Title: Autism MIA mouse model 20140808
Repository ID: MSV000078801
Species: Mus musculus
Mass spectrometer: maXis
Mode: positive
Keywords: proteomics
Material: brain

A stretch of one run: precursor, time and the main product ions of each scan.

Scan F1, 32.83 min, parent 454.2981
313.274 100
451.728 36
91.971 32
368.862 31
313.314 30
323.216 29
395.253 29
440.706 29
314.045 29
437.361 29
434.521 28
330.963 27
413.813 27
371.219 26
373.955 26
155.019 25
385.756 25
410.764 25

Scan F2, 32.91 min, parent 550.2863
363.300 100
502.710 100
309.176 92
508.325 89
519.516 83
520.252 82
509.981 78
385.755 75
329.221 72
480.526 72
479.389 69
503.218 69
454.835 68
509.213 68
143.089 67
490.225 67
512.206 67
134.998 65

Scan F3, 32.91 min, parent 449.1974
264.284 100
339.216 100
372.296 96
201.013 81
360.652 78
386.228 78
399.768 78
311.190 73
398.255 73
399.275 73
278.191 72
304.901 72
434.247 72
436.816 70
404.925 69
271.198 67
371.832 67
421.795 67

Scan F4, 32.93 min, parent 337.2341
337.234 100
242.919 22
315.159 21
242.156 20
294.895 20
335.135 20
297.033 19
313.199 19
298.161 19
298.972 18
151.007 17
224.905 16
250.133 16
280.141 16
270.223 15
278.921 13
240.093 13
169.024 11

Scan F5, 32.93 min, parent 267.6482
136.932 100
184.071 64
212.139 64
240.095 59
154.946 55
174.991 50
227.079 44
192.941 41
192.978 40
203.136 40
236.083 40
158.039 38
112.989 37
228.985 37
221.137 37
244.140 37
256.134 37
188.112 35

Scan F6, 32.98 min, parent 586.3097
518.319 100
146.980 43
519.321 27
507.773 23
459.287 22
518.389 22
461.317 21
515.322 21
144.012 21
496.324 21
459.319 20
275.026 20
375.891 20
424.174 19
224.014 18
250.762 18
520.243 18
232.146 18

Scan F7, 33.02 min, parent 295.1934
125.002 100
178.037 70
184.063 61
159.040 58
176.967 55
158.995 53
191.003 52
272.149 51
167.019 47
215.963 47
237.988 46
109.853 45
256.001 45
240.101 44
240.137 44
121.104 43
214.946 43
231.090 43

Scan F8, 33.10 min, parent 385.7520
356.864 100
311.180 56
179.023 40
274.081 40
228.976 40
327.189 40
332.211 40
366.650 38
363.205 37
357.195 36
295.195 36
226.908 34
324.322 34
125.000 34
294.222 34
309.170 33
311.225 33
376.211 32

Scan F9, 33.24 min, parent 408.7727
395.758 100
394.759 77
313.202 72
397.759 57
311.188 52
293.175 48
385.234 47
184.076 44
264.271 44
332.219 44
399.371 40
331.221 38
384.904 38
339.229 37
312.197 36
126.932 34
363.186 34
259.720 33

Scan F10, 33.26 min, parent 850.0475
807.993 100
303.278 34
850.043 34
646.427 33
804.092 32
147.098 31
518.883 31
389.290 29
780.566 28
184.070 27
293.203 27
601.279 27
593.406 26
627.558 26
475.314 25
385.263 24
597.487 24
809.006 24

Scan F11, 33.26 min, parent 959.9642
959.957 100
402.253 40
432.872 31
497.729 31
549.306 31
764.754 30
827.839 29
558.230 26
721.070 26
859.471 26
283.034 26
822.693 26
871.645 26
661.059 25
954.032 24
900.851 24
542.912 23
555.180 23

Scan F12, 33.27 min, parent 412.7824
337.215 100
319.201 66
154.934 47
371.771 44
180.051 44
379.303 41
277.157 38
321.374 38
371.272 38
145.998 37
345.232 36
403.354 36
107.088 35
149.007 35
309.257 35
124.946 34
184.981 34
322.191 34
